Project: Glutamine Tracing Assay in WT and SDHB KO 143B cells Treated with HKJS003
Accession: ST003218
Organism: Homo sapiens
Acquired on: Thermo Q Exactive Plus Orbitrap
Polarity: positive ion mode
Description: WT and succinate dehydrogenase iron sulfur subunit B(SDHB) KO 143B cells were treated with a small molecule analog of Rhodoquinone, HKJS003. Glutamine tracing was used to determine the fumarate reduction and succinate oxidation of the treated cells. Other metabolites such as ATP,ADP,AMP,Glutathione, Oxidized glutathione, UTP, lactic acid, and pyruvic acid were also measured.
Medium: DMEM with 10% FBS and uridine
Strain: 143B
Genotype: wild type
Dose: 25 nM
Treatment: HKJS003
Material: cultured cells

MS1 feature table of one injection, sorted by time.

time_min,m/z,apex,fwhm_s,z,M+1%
4.90,478.147,7.6e4,10,-,-
4.90,145.134,7.0e4,20,-,-
4.90,214.065,6.7e4,13,-,-
4.90,171.109,6.2e4,6,-,-
4.90,449.010,6.2e4,9,-,-
4.90,192.102,6.1e4,29,-,-
4.90,113.035,5.3e4,11,-,-
4.90,226.082,5.3e4,10,-,-
4.90,276.127,4.7e4,16,-,-
4.90,275.104,4.5e4,10,-,-
4.90,163.076,4.4e4,27,-,-
4.90,185.165,4.2e4,155,-,-
4.90,236.165,3.9e4,32,-,-
4.90,238.075,3.8e4,19,-,-
4.92,218.093,1.8e5,19,-,-
4.92,267.059,1.7e5,10,-,-
4.92,193.095,1.2e5,16,-,-
4.92,304.059,1.1e5,10,-,-
4.92,786.601,9.6e4,17,1,58
4.92,120.124,7.6e4,13,-,-
4.92,383.218,6.2e4,19,-,-
4.92,209.069,6.2e4,16,-,-
4.92,214.099,6.1e4,20,-,-
4.92,316.285,6.0e4,14,-,-
4.92,255.195,5.5e4,200,-,-
4.92,217.119,5.0e4,14,-,-
4.92,297.243,4.8e4,175,-,-
4.92,702.537,4.3e4,29,-,-
4.92,229.236,4.3e4,11,-,-
4.92,445.165,4.2e4,10,-,-
4.94,244.064,1.6e5,14,-,-
4.94,211.054,9.7e4,19,-,-
4.94,144.066,8.4e4,24,-,-
4.94,93.070,8.3e4,17,-,-
4.94,166.103,7.2e4,10,-,-
4.94,409.067,6.2e4,13,-,-
4.94,263.133,5.8e4,22,-,-
4.94,143.118,5.6e4,69,-,-
4.94,175.108,5.5e4,10,-,-
4.97,294.155,2.4e5,23,-,-
4.97,255.145,1.3e5,19,-,-
4.97,397.111,1.2e5,19,-,-
4.97,316.137,9.3e4,30,-,-
4.97,144.175,6.6e4,88,-,-
4.97,270.109,6.4e4,22,-,-
4.97,167.016,5.5e4,43,-,-
4.97,377.229,5.1e4,86,-,-
4.97,455.123,5.0e4,13,-,-
4.97,81.071,3.9e4,7,-,-
4.97,219.033,3.9e4,11,-,-
4.99,276.144,6.2e4,17,-,-
4.99,237.185,4.2e4,24,-,-
5.01,130.164,6.2e4,17,-,-
5.04,229.155,2.2e5,17,-,-
5.04,250.043,8.6e4,13,-,-
5.04,189.074,7.2e4,16,-,-
5.04,240.142,4.7e4,23,-,-
5.04,75.058,4.4e4,27,-,-
5.04,536.374,4.2e4,17,-,-
5.04,388.254,3.9e4,39,-,-
5.04,84.056,3.8e4,14,-,-
5.04,512.416,3.5e4,13,-,-
5.04,190.032,2.6e4,14,-,-
5.06,113.048,3.5e5,6,-,-
5.06,183.088,7.3e4,14,-,-
5.06,289.041,5.5e4,14,-,-
5.06,185.129,4.7e4,26,-,-
5.06,170.093,4.7e4,23,-,-
5.06,140.069,3.6e4,22,-,-
5.09,129.103,3.3e5,16,-,-
5.09,405.200,4.4e4,24,-,-
5.09,198.017,4.0e4,17,-,-
5.09,178.159,2.9e4,10,-,-
5.09,100.040,2.7e4,13,-,-
5.11,167.154,1.1e5,10,-,-
5.11,185.117,3.3e4,13,-,-
5.11,168.113,3.1e4,14,-,-
5.14,141.114,1.7e5,76,-,-
5.14,185.165,4.2e4,36,-,-
5.14,121.040,3.3e4,14,-,-
5.14,172.976,3.2e4,13,-,-
5.14,207.018,3.0e4,9,-,-
5.14,324.217,2.9e4,13,-,-
5.14,117.139,2.6e4,12,-,-
5.16,139.040,1.9e5,16,-,-
5.16,140.037,1.6e5,16,-,-
5.16,144.928,1.3e5,13,-,-
5.16,130.154,6.4e4,16,-,-
5.16,208.133,4.7e4,22,-,-
5.16,101.116,3.9e4,36,-,-
5.16,122.007,3.9e4,10,-,-
5.16,149.096,3.5e4,14,-,-
5.16,168.066,3.4e4,17,-,-
5.18,200.176,2.3e5,10,-,-
5.18,456.186,6.7e4,9,-,-
5.18,138.055,3.8e4,27,-,-
5.18,244.191,3.3e4,17,-,-
5.21,250.080,2.9e5,14,-,-
5.21,455.189,1.0e5,12,-,-
5.21,159.028,7.6e4,16,-,-
